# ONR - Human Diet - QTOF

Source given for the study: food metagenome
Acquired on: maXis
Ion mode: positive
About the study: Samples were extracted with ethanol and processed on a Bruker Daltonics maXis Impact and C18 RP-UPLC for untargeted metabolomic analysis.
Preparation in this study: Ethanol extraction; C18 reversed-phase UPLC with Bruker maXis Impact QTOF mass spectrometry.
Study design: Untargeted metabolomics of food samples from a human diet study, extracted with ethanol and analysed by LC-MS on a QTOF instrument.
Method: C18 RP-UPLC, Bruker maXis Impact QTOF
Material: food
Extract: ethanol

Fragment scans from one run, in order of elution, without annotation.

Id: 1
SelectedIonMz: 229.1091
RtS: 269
mass: [79.0553,81.0708,93.0698,98.9755,105.0703,107.0838,110.9750,116.9856,119.0841,121.0998,134.9956,147.0507,147.1174,158.9946,177.0072]
y: [5.1,7.4,7.6,100.0,4.9,5.1,3.1,18.9,5.4,3.2,3.0,3.5,5.0,12.1,8.3]

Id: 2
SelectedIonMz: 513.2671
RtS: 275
mass: [137.0587,351.2136,352.2180,353.2205,513.2648]
y: [3.0,100.0,25.2,3.7,39.1]

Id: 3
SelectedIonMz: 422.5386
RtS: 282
mass: [86.9760,98.9753,112.9893,131.0018,149.0132,223.0926]
y: [15.5,32.9,26.4,100.0,41.7,11.7]

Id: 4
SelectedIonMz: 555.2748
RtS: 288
mass: [159.0824,184.0728,201.0317,203.0524,275.0742,293.0363,333.0797,334.0882,335.0944,336.0963,375.1779,376.1771,377.1945,378.1972,393.1904,423.2416,553.2872,555.2762]
y: [3.3,10.6,2.4,5.6,3.0,2.5,63.1,5.9,40.6,6.3,27.1,4.0,6.1,4.3,3.9,4.1,3.7,100.0]

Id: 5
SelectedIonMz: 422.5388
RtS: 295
mass: [131.0023,149.0106,331.9579,415.9715]
y: [100.0,42.7,16.0,19.1]

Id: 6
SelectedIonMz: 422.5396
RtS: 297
mass: [131.0016,149.0140,203.0489,280.4754,288.4751,307.4981,310.4832,376.5144]
y: [100.0,30.6,19.2,14.0,13.1,17.3,19.0,13.6]

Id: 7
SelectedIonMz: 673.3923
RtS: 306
mass: [185.0436,467.3514,511.3394,512.3391,513.3603,622.0256,673.3932]
y: [6.9,1.4,12.4,8.7,2.0,1.3,100.0]

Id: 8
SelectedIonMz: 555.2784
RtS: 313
mass: [335.0960,555.2755]
y: [42.4,100.0]

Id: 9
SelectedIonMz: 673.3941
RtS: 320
mass: [165.0901,509.3241,510.3281,511.3326,671.3754,673.3914]
y: [7.2,67.3,20.3,4.6,100.0,43.4]

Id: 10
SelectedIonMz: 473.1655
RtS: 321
mass: [81.0706,109.0295,111.0083,123.0436,127.0380,139.0409,155.0372,165.0520,207.0989,225.1125,226.1148]
y: [3.5,5.6,4.2,5.7,5.7,9.7,4.8,4.9,14.1,100.0,15.7]

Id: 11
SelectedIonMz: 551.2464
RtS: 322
mass: [104.1071,125.0001,184.0732,185.0778,416.1306,437.1741,551.2460]
y: [5.7,2.8,22.9,2.7,2.0,1.7,100.0]

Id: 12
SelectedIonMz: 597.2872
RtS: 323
mass: [90.9772,184.0721,333.0793,334.0833,335.0941,336.0972,337.0995,537.2646,538.2687,597.2870]
y: [3.0,7.1,100.0,8.2,68.6,14.6,4.5,6.5,3.7,84.7]

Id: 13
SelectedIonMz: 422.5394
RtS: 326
mass: [112.9902,116.9866,131.0012,149.0131,167.0207,289.9429,308.9698,351.9575,393.9696]
y: [23.9,10.6,100.0,36.0,10.3,9.8,9.4,12.6,10.9]

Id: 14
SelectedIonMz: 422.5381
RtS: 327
mass: [112.9908,131.0003,149.0110,242.9452,287.9474,290.9714,330.9857,393.9681]
y: [28.8,100.0,99.8,15.8,14.2,14.9,14.6,22.9]

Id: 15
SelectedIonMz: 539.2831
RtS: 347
mass: [104.1059,184.0735,201.0373,203.0559,333.0810,334.0836,335.0950,336.0976,539.2819]
y: [5.9,30.5,4.8,3.0,100.0,17.0,95.8,14.1,58.9]

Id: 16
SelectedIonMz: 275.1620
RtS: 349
mass: [84.9598,88.0767,102.0938,161.1328,230.2474,256.2615,257.2798]
y: [25.3,37.2,18.0,17.5,17.1,100.0,19.3]

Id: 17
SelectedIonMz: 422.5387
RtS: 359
mass: [82.9799,112.9909,131.0010,149.0134,413.9752]
y: [21.8,27.9,100.0,24.8,16.2]

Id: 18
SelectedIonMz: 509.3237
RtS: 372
mass: [157.6881,465.3377,509.3250]
y: [2.4,6.1,100.0]

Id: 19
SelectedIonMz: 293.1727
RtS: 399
mass: [84.9617,105.0327,154.9705,235.1289,291.1526,293.1725]
y: [3.8,10.6,3.8,2.9,3.9,100.0]

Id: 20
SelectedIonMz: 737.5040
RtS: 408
mass: [115.0366,151.0069,163.0717,184.0721,200.9551,522.2576,614.9965,644.0065,645.0239,737.5005]
y: [4.7,3.5,3.6,6.8,6.4,5.0,3.3,26.0,4.9,100.0]

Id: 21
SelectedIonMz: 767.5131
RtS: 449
mass: [195.0047,765.5031,767.5121]
y: [2.2,5.0,100.0]

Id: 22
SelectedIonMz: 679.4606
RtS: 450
mass: [184.0740,200.9517,677.4317,679.4612]
y: [1.7,1.3,1.0,100.0]

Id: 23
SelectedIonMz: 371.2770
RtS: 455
mass: [101.0623,172.1290,283.2674,324.3232,371.2758]
y: [6.6,5.1,5.3,10.5,100.0]

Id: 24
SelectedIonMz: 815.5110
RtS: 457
mass: [184.0733,631.5741,815.5157]
y: [13.8,2.7,100.0]

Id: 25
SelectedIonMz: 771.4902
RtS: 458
mass: [184.0737,509.3829,771.4865]
y: [5.3,2.6,100.0]

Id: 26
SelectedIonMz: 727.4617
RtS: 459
mass: [184.0728,727.4592]
y: [4.2,100.0]

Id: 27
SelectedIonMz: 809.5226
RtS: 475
mass: [95.0870,124.9970,146.9816,184.0740,206.0182,226.9473,228.2049,625.5129,627.5333,749.5117,750.5121,806.5427,809.5211]
y: [1.9,1.4,17.4,26.0,1.3,1.5,2.0,3.0,1.7,2.3,2.0,1.2,100.0]

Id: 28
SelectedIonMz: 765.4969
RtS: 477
mass: [164.0094,184.0727,185.0736,765.4972]
y: [1.1,4.0,1.1,100.0]

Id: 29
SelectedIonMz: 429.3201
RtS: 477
mass: [311.2949,312.3003,429.3210]
y: [20.6,3.1,100.0]

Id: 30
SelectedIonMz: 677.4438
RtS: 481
mass: [200.9558,220.9981,576.5032,577.5183,677.4418]
y: [3.4,2.9,3.2,4.4,100.0]
